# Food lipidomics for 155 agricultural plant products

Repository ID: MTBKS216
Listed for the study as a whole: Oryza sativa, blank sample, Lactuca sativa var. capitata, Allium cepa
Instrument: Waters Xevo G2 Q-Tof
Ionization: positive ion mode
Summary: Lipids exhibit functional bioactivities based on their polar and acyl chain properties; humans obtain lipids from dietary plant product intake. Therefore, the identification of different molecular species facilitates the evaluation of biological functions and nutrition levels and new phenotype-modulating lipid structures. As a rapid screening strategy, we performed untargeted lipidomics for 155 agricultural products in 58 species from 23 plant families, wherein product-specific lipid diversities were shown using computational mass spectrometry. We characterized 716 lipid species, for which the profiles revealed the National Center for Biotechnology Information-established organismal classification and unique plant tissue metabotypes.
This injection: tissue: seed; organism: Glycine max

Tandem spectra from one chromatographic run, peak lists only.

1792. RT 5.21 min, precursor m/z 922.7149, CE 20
609.4424  999; 259.2030  567; 871.6757  419; 609.4699  384; 611.4632  356; 887.6764  342; 610.4509  337; 574.4755  332; 590.4749  304; 611.4350  297; 273.1820  290; 277.2174  287; 121.0992  281; 869.6372  269; 135.1220  250; 159.1106  250; 612.4803  236; 147.1169  189; 275.1979  186; 595.4804  181; 888.6644  180; 589.4883  177

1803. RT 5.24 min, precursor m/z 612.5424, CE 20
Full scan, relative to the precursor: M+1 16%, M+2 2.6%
314.2760  999; 313.2732  955; 576.5014  830; 338.2759  782; 337.2738  702; 577.5061  259; 315.2789  156; 339.2783  133; 109.1024  110; 123.1179  105; 575.5142  93; 264.2444  67; 263.2367  67; 245.2260  64; 575.4893  49; 239.2413  46; 257.2452  45; 119.0869  41; 121.1032  40; 149.1334  38; 110.1040  35; 107.0853  34

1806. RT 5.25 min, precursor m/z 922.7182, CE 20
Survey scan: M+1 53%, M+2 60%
609.4517  999; 273.1845  637; 611.4668  463; 574.4948  399; 889.6853  394; 595.4605  344; 573.4930  281; 869.6823  277; 275.1990  239; 610.4605  229; 607.4656  214; 589.4857  184; 487.3314  166; 273.1732  166; 612.4794  164; 591.4777  162; 887.6793  160; 611.4350  157; 591.4161  154; 259.2084  149; 613.4764  148; 277.2221  145

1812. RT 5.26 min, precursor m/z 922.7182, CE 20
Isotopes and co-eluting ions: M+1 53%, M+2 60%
609.4471  999; 627.4525  760; 611.4599  600; 609.4104  405; 507.4012  353; 574.4853  313; 273.1856  312; 529.3913  309; 889.6736  229; 597.4786  224; 869.6811  211; 889.7097  210; 612.4720  207; 613.4649  199; 610.4422  199; 173.1369  196; 133.1036  194; 887.6725  175; 277.2097  175; 530.3662  173; 590.5022  167; 490.3569  167

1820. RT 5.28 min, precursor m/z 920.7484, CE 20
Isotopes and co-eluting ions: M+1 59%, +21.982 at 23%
611.4624  999; 529.3846  955; 573.4908  758; 507.4052  702; 489.3453  682; 574.4985  595; 867.6984  543; 575.5065  439; 869.7108  418; 868.7112  391; 589.4807  358; 612.4699  344; 313.2738  324; 629.4606  314; 467.3739  310; 743.5643  273; 487.3306  266; 607.4723  266; 508.4028  264; 613.4717  260; 530.3991  257; 595.4766  256

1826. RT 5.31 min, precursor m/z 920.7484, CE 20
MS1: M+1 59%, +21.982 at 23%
573.4880  999; 529.3807  561; 611.4695  546; 489.3553  496; 574.4868  459; 589.4658  374; 490.3589  353; 507.3965  350; 467.3776  339; 767.6099  321; 628.4874  298; 468.3830  280; 589.4935  266; 491.3989  263; 576.5068  257; 575.4913  256; 607.4789  256; 785.6313  247; 412.3336  229; 744.5699  225; 612.4653  217; 629.4395  208

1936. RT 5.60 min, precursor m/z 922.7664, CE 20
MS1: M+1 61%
575.5027  999; 531.4055  453; 491.3748  412; 613.4858  398; 576.5084  390; 492.3752  238; 467.3734  229; 507.3989  191; 532.4050  181; 614.4926  162; 613.4636  145; 489.3618  141; 277.2160  128; 589.4827  123; 631.4941  114; 745.5898  99; 746.5856  94; 869.7016  89; 870.7071  78; 869.7407  76; 607.4962  75; 590.4916  70

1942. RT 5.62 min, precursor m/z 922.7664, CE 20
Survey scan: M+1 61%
575.5029  999; 491.3717  641; 531.4039  617; 576.5107  530; 613.4746  391; 507.4031  269; 467.3939  247; 614.4894  216; 492.3766  214; 532.4038  193; 589.4788  193; 745.6029  180; 468.3825  160; 870.7214  157; 467.3695  152; 263.2347  147; 277.2147  136; 609.4532  125; 869.7140  122; 577.5305  119; 489.3546  118; 531.3644  107

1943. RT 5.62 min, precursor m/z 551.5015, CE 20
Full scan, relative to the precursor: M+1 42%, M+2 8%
551.5025  999; 355.7225  297; 239.2348  201; 109.0987  99; 123.1186  71; 109.1074  65; 109.1468  65; 137.1304  59; 221.2261  41; 165.1653  40; 226.0157  29; 124.1173  28; 241.2382  28; 346.1640  24; 110.1082  22; 166.1731  21; 181.9018  21; 240.2401  21; 295.2634  21; 111.1095  20; 313.2712  20; 355.7711  18

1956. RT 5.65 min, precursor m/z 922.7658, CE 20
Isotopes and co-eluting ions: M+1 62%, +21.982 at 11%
575.4988  999; 613.4787  577; 491.3792  547; 531.4164  459; 597.4833  429; 467.3755  342; 576.4966  295; 507.4022  277; 591.9632  262; 275.2026  231; 492.3926  206; 589.4943  193; 868.6891  173; 482.0731  166; 611.4731  164; 491.3551  163; 489.3590  163; 532.4042  159; 745.5954  130; 627.4077  127; 468.3752  126; 531.3923  120

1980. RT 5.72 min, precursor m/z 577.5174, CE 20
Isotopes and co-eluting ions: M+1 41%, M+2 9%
577.5137  999; 107.0868  148; 109.0984  106; 125.1342  74; 266.2536  52; 137.1313  50; 149.1308  47; 121.1057  47; 151.1468  34; 135.1172  33; 165.1571  30; 121.0983  29; 247.2463  28; 137.1409  26; 112.1169  25; 111.1186  22; 240.2527  21; 110.1110  18; 222.2310  15; 167.1454  11; 113.0930  9; 124.1172  9

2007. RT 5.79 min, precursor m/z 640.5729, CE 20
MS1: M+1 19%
604.5330  999; 605.5361  380; 341.3010  201; 603.5312  197; 342.3050  184; 339.2872  139; 337.2721  131; 338.2758  112; 340.2884  106; 606.5374  59; 135.1171  41; 109.1027  40; 121.0975  35; 266.2551  32; 263.2349  25; 111.1161  23; 166.1719  23; 123.1192  22; 110.1047  21; 343.3090  21; 149.1316  19; 151.1491  19

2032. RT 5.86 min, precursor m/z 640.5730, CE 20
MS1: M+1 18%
604.5333  999; 605.5298  261; 341.3035  187; 342.3025  162; 603.5291  159; 605.5519  150; 337.2713  138; 338.2757  127; 342.3146  86; 109.1027  73; 606.5536  55; 147.1125  45; 263.2329  43; 123.1174  42; 339.2694  40; 339.2911  32; 606.5290  31; 121.1018  26; 341.2826  24; 343.3055  24; 264.2396  23; 137.1344  23

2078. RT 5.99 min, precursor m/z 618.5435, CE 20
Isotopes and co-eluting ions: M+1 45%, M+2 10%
321.2749  999; 322.2821  216; 322.2611  40; 319.2647  38; 323.2977  28; 323.2851  27; 601.5278  23; 321.2354  22; 109.1048  22; 135.1193  19; 263.2441  17; 175.1537  16; 602.5316  16; 324.2973  15; 209.9370  14; 133.1003  14; 177.1607  14; 123.1179  14; 601.5009  12; 107.0820  11; 121.1044  11; 235.1970  10

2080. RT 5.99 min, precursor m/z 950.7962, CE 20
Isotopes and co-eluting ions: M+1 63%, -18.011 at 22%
603.5275  999; 531.3911  507; 604.5193  442; 493.3867  438; 533.4141  341; 535.4360  340; 277.2139  340; 615.4977  310; 617.5046  260; 491.3724  210; 773.6197  204; 604.5475  201; 897.7502  199; 613.4818  197; 898.7496  187; 633.5021  171; 774.6188  163; 532.3992  162; 495.3773  137; 614.4901  128; 495.3977  122; 494.3943  110

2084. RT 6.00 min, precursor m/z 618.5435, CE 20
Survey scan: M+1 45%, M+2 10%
321.2766  999; 322.2856  153; 322.2706  73; 323.2888  57; 123.1159  41; 324.2951  20; 319.2631  17; 601.5037  17; 321.1999  16; 601.5292  15; 343.3097  15; 323.3068  14; 107.0818  12; 262.3276  12; 135.1122  12; 109.1042  12; 133.0986  11; 136.1321  11; 321.2370  11; 245.2209  10

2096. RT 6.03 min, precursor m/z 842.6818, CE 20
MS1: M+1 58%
383.3643  999; 384.3663  328; 161.1337  85; 135.1172  65; 147.1175  45; 189.1602  44; 385.3695  38; 407.2747  37; 175.1492  37; 243.2091  36; 149.1271  29; 109.1014  27; 389.2609  27; 165.1618  25; 273.2579  23; 397.8156  23; 203.1779  22; 301.2861  22; 247.2399  20; 371.2637  19; 179.1774  19; 149.1365  18

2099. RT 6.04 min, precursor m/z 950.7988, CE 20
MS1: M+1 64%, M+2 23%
603.5239  999; 531.3987  940; 604.5302  556; 897.7504  455; 535.4290  438; 603.5566  399; 491.3777  358; 532.4028  355; 491.3483  343; 603.5012  284; 277.2132  274; 613.4843  250; 614.4848  214; 613.4609  210; 773.6249  177; 774.6212  155; 631.4892  151; 617.5038  138; 495.4162  134; 165.1563  131; 493.3858  131; 496.4062  129

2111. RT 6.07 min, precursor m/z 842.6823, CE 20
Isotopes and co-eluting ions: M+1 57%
383.3638  999; 384.3687  248; 161.1334  73; 135.1141  54; 121.1043  50; 189.1808  47; 147.1105  41; 243.2171  41; 384.3416  41; 407.2661  39; 203.1785  36; 257.2267  33; 179.1783  32; 147.1201  32; 215.1821  29; 223.1440  29; 385.3690  24; 189.1644  22; 273.2636  20; 553.4333  19; 247.2382  19; 163.1493  19

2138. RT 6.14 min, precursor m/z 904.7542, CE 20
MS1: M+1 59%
613.4814  999; 575.4993  750; 589.4782  661; 745.5875  476; 277.2162  424; 614.4807  406; 576.5040  402; 869.7189  367; 489.3558  350; 590.4821  271; 870.7183  241; 904.7463  203; 746.6050  181; 577.5148  143; 851.7112  105; 591.4903  103; 490.3579  102; 746.5779  95; 615.4885  92; 313.2727  92; 852.7047  85; 871.7308  83

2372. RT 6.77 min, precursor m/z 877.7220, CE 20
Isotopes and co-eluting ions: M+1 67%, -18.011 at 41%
877.7289  999; 259.1102  288; 539.3975  144; 595.4552  140; 597.4924  132; 541.4495  130; 259.2101  124; 599.4915  88; 159.1150  74; 863.6908  72; 259.1989  71; 596.4664  70; 597.4360  70; 600.5230  70; 260.2149  69; 357.3175  66; 133.1032  64; 267.2642  63; 600.4865  61; 683.5859  61; 337.2614  59; 601.5444  59

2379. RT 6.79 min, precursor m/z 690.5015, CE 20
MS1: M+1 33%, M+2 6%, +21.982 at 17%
575.5049  999; 576.5065  482; 577.5042  126; 575.6470  49; 263.2328  44; 337.2690  31; 575.4559  30; 577.5408  28; 109.1023  22; 575.9050  21; 155.0211  19; 319.1385  19; 659.5883  18; 155.0109  18; 574.5103  18; 263.2717  17; 578.5233  17; 123.1105  17; 111.1150  16; 575.3909  16; 381.3539  16; 125.1365  15

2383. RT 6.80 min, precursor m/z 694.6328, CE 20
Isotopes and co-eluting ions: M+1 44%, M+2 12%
659.5955  999; 397.3648  751; 337.2682  574; 660.5928  471; 338.2753  150; 398.3705  135; 661.5991  126; 338.2582  47; 263.2329  47; 153.1318  46; 397.3162  45; 662.6142  44; 245.2345  39; 109.1027  37; 399.3706  36; 667.0317  33; 123.1120  33; 161.1366  33; 660.6434  31; 135.1230  30; 107.0838  30; 599.4959  25

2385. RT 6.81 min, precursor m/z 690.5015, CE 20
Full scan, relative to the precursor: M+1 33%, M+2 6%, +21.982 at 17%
575.4932  999; 576.5128  269; 576.4858  229; 577.5224  97; 574.4916  77; 313.2724  74; 659.5858  58; 397.3752  56; 133.1144  53; 595.4902  51; 239.2421  51; 109.1022  38; 337.2654  36; 165.1195  32; 163.1426  29; 578.5338  24; 574.4594  23; 247.2379  22; 263.2279  21; 575.0049  21; 659.5638  20; 592.4819  19

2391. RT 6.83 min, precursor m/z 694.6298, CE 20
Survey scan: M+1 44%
659.5911  999; 660.5980  439; 397.3657  357; 337.2703  220; 661.5920  129; 398.3719  94; 180.1352  78; 338.2760  68; 121.0904  52; 337.2955  51; 109.1027  38; 263.2377  32; 599.5076  22; 109.0938  22; 137.1340  19; 149.1346  17; 147.1173  17; 263.2273  17; 661.3441  16; 341.3292  16; 136.1222  15; 166.1215  15

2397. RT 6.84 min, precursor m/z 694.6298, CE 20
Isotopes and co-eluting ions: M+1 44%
659.5910  999; 660.5938  449; 397.3663  373; 337.2792  224; 660.6210  114; 337.2608  82; 661.6045  79; 338.2772  67; 398.3478  57; 109.0998  49; 661.5790  33; 398.3690  32; 123.1144  31; 245.2242  29; 398.3894  28; 147.1212  27; 151.1447  26; 111.1197  23; 123.1048  19; 263.2361  18; 663.0085  17; 133.1035  14

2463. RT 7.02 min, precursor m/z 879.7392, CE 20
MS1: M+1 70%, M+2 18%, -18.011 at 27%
879.7321  999; 597.4828  126; 697.5135  94; 315.2312  82; 524.4313  68; 605.4692  67; 599.4975  61; 491.3932  55; 542.4206  51; 656.5551  44; 265.2533  41; 598.5007  34; 249.1576  33; 862.7232  32; 475.3530  30; 523.4470  30; 233.2353  29; 259.2033  27; 266.2467  26; 159.1164  25; 121.0987  25; 578.5009  25

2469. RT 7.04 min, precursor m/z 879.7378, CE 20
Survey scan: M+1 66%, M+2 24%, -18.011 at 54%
597.4697  999; 259.2029  871; 505.3909  804; 541.4540  767; 243.1897  729; 575.5218  696; 864.3766  588; 482.3724  545; 255.1689  513; 260.2125  497; 538.4675  475; 273.1808  416; 597.5063  399; 315.2430  394; 199.1514  383; 512.3234  367; 543.4147  367; 255.2057  356; 213.1750  351; 259.2151  348; 285.2096  335; 277.2211  332

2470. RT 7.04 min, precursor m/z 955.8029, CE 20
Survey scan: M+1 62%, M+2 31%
921.7569  999; 922.7715  650; 921.7206  599; 503.4237  376; 627.4448  368; 319.1918  245; 262.2108  238; 576.5056  231; 613.5009  231; 923.7049  231; 107.0923  217; 905.7689  217; 597.5015  209; 608.4319  202; 169.1524  180; 317.2382  173; 659.5067  173; 343.2535  166; 574.9899  166; 305.2448  159; 376.7000  137; 937.7916  137

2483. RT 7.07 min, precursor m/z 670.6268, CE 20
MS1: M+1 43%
635.5938  999; 636.5921  325; 636.6200  205; 313.2726  135; 397.3596  123; 637.6146  60; 341.2979  49; 575.4947  46; 159.1284  42; 397.3918  38; 109.1034  31; 575.4669  31; 307.2148  30; 342.3169  28; 369.3380  27; 367.3360  27; 123.1157  26; 638.5954  23; 313.3044  23; 315.2796  19; 636.4233  19; 165.1675  18

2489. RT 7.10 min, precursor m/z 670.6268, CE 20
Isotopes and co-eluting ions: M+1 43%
635.5919  999; 636.6033  453; 305.3189  141; 397.3654  140; 257.2478  110; 637.6035  109; 636.5485  107; 313.2726  91; 637.6219  51; 398.3853  41; 383.3234  40; 314.2719  40; 369.3408  34; 123.1166  31; 638.5982  31; 137.1371  27; 341.3071  25; 398.3663  24; 239.2408  23; 315.2868  23; 341.2841  20; 105.0681  20

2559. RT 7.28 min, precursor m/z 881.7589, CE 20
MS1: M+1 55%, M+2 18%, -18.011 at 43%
881.7501  999; 600.5214  183; 599.5061  123; 597.4751  103; 542.4344  97; 597.5026  97; 863.7235  53; 617.4905  52; 173.1350  46; 373.3634  45; 525.4523  43; 445.3103  42; 421.3213  36; 524.4412  36; 798.7021  34; 214.1611  33; 245.2420  32; 615.4908  32; 598.4824  32; 640.8981  31; 177.1684  30; 341.3060  29

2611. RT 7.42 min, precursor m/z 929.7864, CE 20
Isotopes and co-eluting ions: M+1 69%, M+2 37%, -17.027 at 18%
337.2797  999; 929.7843  778; 927.8282  386; 613.4938  252; 522.4282  221; 895.8000  219; 348.2925  168; 896.7648  168; 615.4983  147; 853.7374  117; 353.2668  109; 353.2951  107; 675.3757  107; 617.5579  102; 912.6745  99; 632.5206  97; 249.2629  92; 599.5130  92; 174.1310  89; 371.3508  84; 165.1815  79; 280.2381  79

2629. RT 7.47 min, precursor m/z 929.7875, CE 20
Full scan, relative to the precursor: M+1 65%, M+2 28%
929.7793  999; 575.4930  353; 213.1564  273; 616.5281  231; 233.2354  219; 478.3794  210; 911.7457  210; 557.4821  206; 602.5179  206; 618.4789  206; 335.2674  189; 599.5280  164; 614.5312  139; 147.1143  130; 877.8011  122; 601.5297  113; 614.5013  113; 897.8247  113; 609.4335  109; 111.1166  105; 613.5183  105; 231.2048  101

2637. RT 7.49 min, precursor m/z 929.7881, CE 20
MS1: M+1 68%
929.7791  999; 602.5087  730; 601.5117  206; 616.4992  198; 615.5032  183; 617.5211  152; 317.2422  111; 355.2671  111; 895.7673  111; 601.5402  108; 629.4892  101; 354.0115  98; 613.4982  98; 593.4366  95; 618.4998  95; 895.7994  90; 585.4537  88; 616.5505  85; 298.2791  80; 241.1910  72; 262.2173  72; 543.5071  70

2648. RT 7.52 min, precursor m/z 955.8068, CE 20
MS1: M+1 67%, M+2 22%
955.7980  999; 601.4843  330; 539.1931  266; 257.1357  100; 771.6122  75; 753.4634  74; 173.1375  66; 129.0878  64; 539.0298  57; 940.8047  55; 489.4094  51; 603.5576  49; 512.9482  47; 571.4957  47; 556.5967  45; 627.4431  45; 938.7844  43; 659.5157  40; 154.1221  38; 153.1270  34; 189.1614  34; 201.1792  34

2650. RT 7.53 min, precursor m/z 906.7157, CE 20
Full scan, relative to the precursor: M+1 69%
889.6967  999; 273.1827  365; 890.6711  284; 890.7053  271; 357.1843  206; 599.4875  121; 610.4420  92; 609.4568  88; 891.7236  85; 165.1577  75; 266.2694  75; 245.1945  72; 601.5058  60; 255.1719  56; 196.1230  54; 241.1895  54; 243.2224  51; 317.2389  50; 276.1907  46; 275.1979  45; 891.6643  42; 147.1141  40

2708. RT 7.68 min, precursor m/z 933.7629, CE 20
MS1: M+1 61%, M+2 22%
933.7711  999; 161.1401  652; 917.7134  624; 324.2817  527; 411.3372  527; 533.3882  513; 881.8272  416; 633.4985  375; 653.5188  375; 173.1321  361; 530.9785  347; 361.2532  319; 618.4800  319; 597.4854  305; 897.7936  305; 402.4006  291; 840.7222  278; 875.6933  278; 316.2781  264; 595.4664  264; 603.5460  250; 632.4735  250

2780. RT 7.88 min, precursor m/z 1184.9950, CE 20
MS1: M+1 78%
869.7126  999; 613.4794  818; 575.4949  570; 893.7239  498; 589.4782  305; 870.7084  282; 894.7171  280; 575.5143  267; 614.4948  259; 489.3516  220; 745.5914  215; 277.2106  201; 870.7678  185; 576.4984  168; 871.7293  168; 599.4920  158; 1184.9825  139; 1149.9749  113; 769.6392  111; 1150.9685  105; 851.6932  105; 793.6203  103

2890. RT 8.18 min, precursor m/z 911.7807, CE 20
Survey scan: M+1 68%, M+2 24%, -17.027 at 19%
911.7731  999; 600.5140  963; 613.4803  749; 257.2351  666; 598.4156  642; 612.5224  547; 894.7330  547; 261.2174  500; 273.1837  464; 599.4891  452; 613.5399  440; 109.1006  428; 161.0907  357; 312.2037  345; 613.4477  333; 329.2163  321; 597.4924  321; 147.1182  309; 175.1426  309; 875.5247  309; 585.4767  286; 242.2003  274

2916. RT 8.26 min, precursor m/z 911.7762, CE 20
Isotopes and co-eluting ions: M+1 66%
911.7722  999; 163.1530  649; 599.5078  503; 167.1563  452; 615.5046  364; 460.2490  342; 612.2206  313; 383.3246  248; 461.7811  219; 602.4957  219; 221.1351  197; 293.2318  175; 305.2625  175; 875.6991  175; 614.4958  168; 599.4485  160; 600.4946  153; 615.5671  153; 123.0631  146; 121.1051  138; 598.4983  131; 615.5397  131

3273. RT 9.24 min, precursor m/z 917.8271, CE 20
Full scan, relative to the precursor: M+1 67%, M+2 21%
618.5605  999; 617.5424  971; 600.5069  738; 617.5053  738; 899.8262  691; 601.4998  474; 615.5112  396; 598.4666  349; 620.5696  334; 619.5506  310; 239.2457  272; 137.1284  225; 317.2395  217; 603.5398  202; 619.5786  194; 718.7516  179; 579.5510  171; 362.0589  163; 598.4922  163; 632.5751  163; 105.0695  155; 915.8806  155

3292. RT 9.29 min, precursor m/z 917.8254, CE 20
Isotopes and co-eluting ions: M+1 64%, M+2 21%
601.5372  999; 917.8278  594; 617.5532  503; 603.5153  374; 579.5348  246; 600.4941  209; 263.2327  198; 321.2948  166; 369.2477  150; 772.3026  144; 601.5082  128; 614.4834  128; 321.0860  107; 618.5511  107; 606.5344  96

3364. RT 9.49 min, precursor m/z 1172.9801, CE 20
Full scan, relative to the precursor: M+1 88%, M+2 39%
875.7086  999; 876.7137  688; 877.7255  394; 595.4731  265; 599.4998  179; 597.4828  162; 1172.9674  145; 878.7322  110; 596.4795  108; 259.2054  83; 598.4882  68; 261.2180  59; 337.2746  41; 600.5137  37; 857.7028  33; 594.4725  32; 593.4651  27; 879.7248  27; 858.7061  26; 595.4249  23; 315.2488  21; 324.1447  20

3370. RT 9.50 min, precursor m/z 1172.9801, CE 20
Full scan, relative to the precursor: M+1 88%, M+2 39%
875.7095  999; 876.7206  559; 877.7193  300; 876.6866  259; 595.4717  241; 599.5015  169; 259.2051  128; 596.4813  103; 1172.9832  87; 597.4952  81; 597.4634  58; 337.2681  42; 539.4559  41; 878.7492  40; 598.4998  39; 876.0621  34; 159.1082  33; 261.2198  30; 859.7256  29; 601.5135  28; 233.2253  28; 262.2243  27

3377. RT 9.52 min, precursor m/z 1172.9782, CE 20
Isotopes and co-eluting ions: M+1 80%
875.7106  999; 876.7131  726; 877.7251  321; 599.4990  170; 595.4796  148; 597.4954  121; 1172.9781  111; 595.4491  106; 259.2055  100; 878.7340  86; 596.4847  71; 315.2327  53; 857.7047  45; 598.4941  44; 337.2666  41; 597.4706  36; 261.2164  35; 600.5043  33; 341.3337  31; 600.4680  27; 521.4335  26; 260.2218  26

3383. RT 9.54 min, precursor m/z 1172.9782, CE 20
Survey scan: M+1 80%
875.7091  999; 876.7107  556; 595.4664  266; 877.7236  198; 596.4795  108; 599.5098  107; 595.4886  104; 1172.9742  86; 600.4808  78; 259.2039  71; 878.7356  67; 597.4995  59; 261.2188  43; 597.4732  42; 858.7203  40; 315.2320  36; 522.4408  33; 859.7230  33; 337.2736  31; 599.4730  25; 779.6073  24; 343.3068  24

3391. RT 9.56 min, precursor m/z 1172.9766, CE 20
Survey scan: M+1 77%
875.7098  999; 876.7186  506; 877.7228  260; 595.4716  238; 876.6905  211; 599.5015  207; 1172.9857  174; 597.4974  117; 596.4813  89; 315.2223  80; 598.4809  69; 597.4757  62; 259.2084  59; 601.5214  56; 593.4535  55; 596.4509  52; 878.7385  49; 337.2682  47; 880.6222  46; 259.1928  44; 261.2200  43; 521.4120  39

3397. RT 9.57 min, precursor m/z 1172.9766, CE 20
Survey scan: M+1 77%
875.7101  999; 876.7096  415; 877.7225  214; 595.4639  190; 597.4810  165; 599.5183  130; 1172.9751  114; 519.4269  86; 878.7247  80; 489.2924  63; 261.2290  62; 337.2580  62; 171.1140  61; 596.4860  58; 601.5119  57; 877.7563  56; 259.2124  56; 600.5032  54; 874.7128  54; 873.6989  52; 567.5142  46; 877.6716  46

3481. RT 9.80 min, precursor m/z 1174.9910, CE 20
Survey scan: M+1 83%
877.7278  999; 878.7325  564; 597.4865  253; 879.7314  226; 598.4849  135; 599.5024  124; 596.4737  63; 595.4860  58; 601.5179  56; 859.7121  43; 261.2226  42; 337.2751  38; 1175.0044  37; 876.7252  35; 600.4966  31; 880.7624  31; 595.4592  29; 243.2117  27; 767.6790  26; 259.2109  24; 317.2466  23; 339.2920  22

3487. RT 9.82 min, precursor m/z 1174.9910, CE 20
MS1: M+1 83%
877.7212  999; 878.7310  543; 879.7310  200; 597.4844  199; 595.4698  161; 599.5000  98; 598.4840  81; 601.5172  75; 875.7255  60; 596.4771  49; 880.7386  45; 600.4980  45; 261.2221  44; 259.2039  41; 876.7168  34; 878.6630  33; 875.6904  30; 259.1917  28; 337.2720  26; 241.1951  21; 315.2352  21; 877.4081  19

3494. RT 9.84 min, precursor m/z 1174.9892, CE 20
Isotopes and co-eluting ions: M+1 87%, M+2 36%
877.7213  999; 878.7295  668; 597.4822  285; 879.7327  262; 595.4642  174; 599.5007  160; 601.5074  137; 601.5307  107; 259.2042  105; 598.4910  96; 875.7031  70; 596.4652  60; 595.4916  60; 880.7394  58; 600.5052  41; 876.7181  40; 263.2324  36; 261.2179  32; 261.2307  30; 602.5256  30; 859.7141  28; 672.7480  26

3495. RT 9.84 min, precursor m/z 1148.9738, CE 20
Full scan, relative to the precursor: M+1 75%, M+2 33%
851.6985  999; 852.7209  345; 852.6851  288; 851.7365  278; 853.7299  262; 575.5010  214; 259.2104  189; 595.4769  183; 595.4420  141; 521.4149  138; 259.1947  113; 571.4777  90; 339.2719  67; 875.7269  66; 315.2400  59; 241.1931  53; 855.7408  53; 852.0963  51; 315.2231  48; 854.7103  48; 876.6908  46; 854.7756  46

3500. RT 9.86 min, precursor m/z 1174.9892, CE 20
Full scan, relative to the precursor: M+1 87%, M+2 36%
877.7241  999; 878.7291  664; 879.7343  276; 595.4713  238; 597.4788  179; 601.5185  128; 875.7067  123; 259.2072  106; 1174.9810  105; 597.5011  87; 599.4822  84; 598.4936  74; 261.2181  68; 596.4849  67; 601.4929  59; 596.4510  58; 602.5130  57; 337.2782  43; 595.5028  42; 339.2852  42; 553.4351  35; 876.7035  34

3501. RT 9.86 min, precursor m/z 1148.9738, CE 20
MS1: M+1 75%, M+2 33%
851.6978  999; 852.7130  695; 259.2080  297; 576.5079  296; 313.2459  212; 595.4619  155; 575.4865  139; 241.1950  135; 597.4823  128; 575.5198  121; 1148.9700  94; 595.4348  92; 571.4759  76; 852.6554  74; 853.7114  71; 571.4537  62; 853.7446  58; 854.7070  54; 876.7294  54; 577.5238  51; 595.4948  51; 161.1302  45

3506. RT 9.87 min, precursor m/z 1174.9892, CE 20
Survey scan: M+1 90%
877.7222  999; 878.7255  465; 879.7319  314; 1174.9822  208; 597.4733  180; 878.6884  152; 259.2032  129; 601.5079  128; 599.4998  127; 875.6995  110; 596.4587  89; 595.4667  88; 597.5043  70; 598.4842  63; 259.2193  62; 876.7111  61; 602.5172  61; 241.1931  55; 403.2783  55; 880.7490  43; 414.1469  40; 135.1143  40

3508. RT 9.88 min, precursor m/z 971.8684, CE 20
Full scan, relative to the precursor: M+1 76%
674.6066  999; 598.4991  477; 672.6065  445; 598.4753  439; 599.4945  246; 969.8896  234; 953.8329  234; 675.6136  208; 673.6086  199; 597.4805  164; 525.1053  157; 672.5694  155; 952.8307  128; 673.5880  126; 969.8414  99; 611.2769  96; 264.2495  87; 954.8355  85; 263.2358  79; 175.1420  72; 418.0560  66; 209.2018  62

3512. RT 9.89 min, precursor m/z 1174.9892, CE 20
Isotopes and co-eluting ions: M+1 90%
877.7202  999; 878.7305  452; 595.4719  251; 879.7230  199; 597.4681  136; 599.4985  135; 880.7357  107; 879.7474  106; 858.7010  102; 259.2054  100; 109.0462  99; 875.6919  93; 879.6735  89; 601.5270  84; 601.5065  83; 1174.9897  79; 876.7217  68; 875.7368  65; 597.4950  60; 596.4698  54; 598.4876  51; 602.4984  48

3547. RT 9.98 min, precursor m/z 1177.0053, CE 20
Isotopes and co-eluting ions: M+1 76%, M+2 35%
879.7391  999; 599.5024  614; 880.7439  588; 600.4989  208; 1177.0132  194; 601.5239  148; 881.7303  121; 600.4667  100; 597.4868  99; 600.5244  83; 881.7676  68; 896.7551  63; 882.7228  59; 492.9715  59; 191.1843  55; 381.2901  53; 897.7761  43; 877.7050  39; 685.5032  36; 290.0216  34; 261.2284  34; 351.2672  33

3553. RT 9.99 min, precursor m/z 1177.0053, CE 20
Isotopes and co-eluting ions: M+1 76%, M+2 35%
879.7408  999; 880.7402  624; 599.5001  535; 881.7502  227; 600.5004  220; 1177.0114  205; 601.5055  140; 597.4814  73; 602.5352  56; 877.7253  34; 598.4628  27; 525.4753  25; 602.4958  25; 339.2923  25; 123.1192  24; 739.5710  21; 598.5016  20; 878.7433  20; 861.7233  20; 261.2126  19; 767.6086  19; 243.2029  17
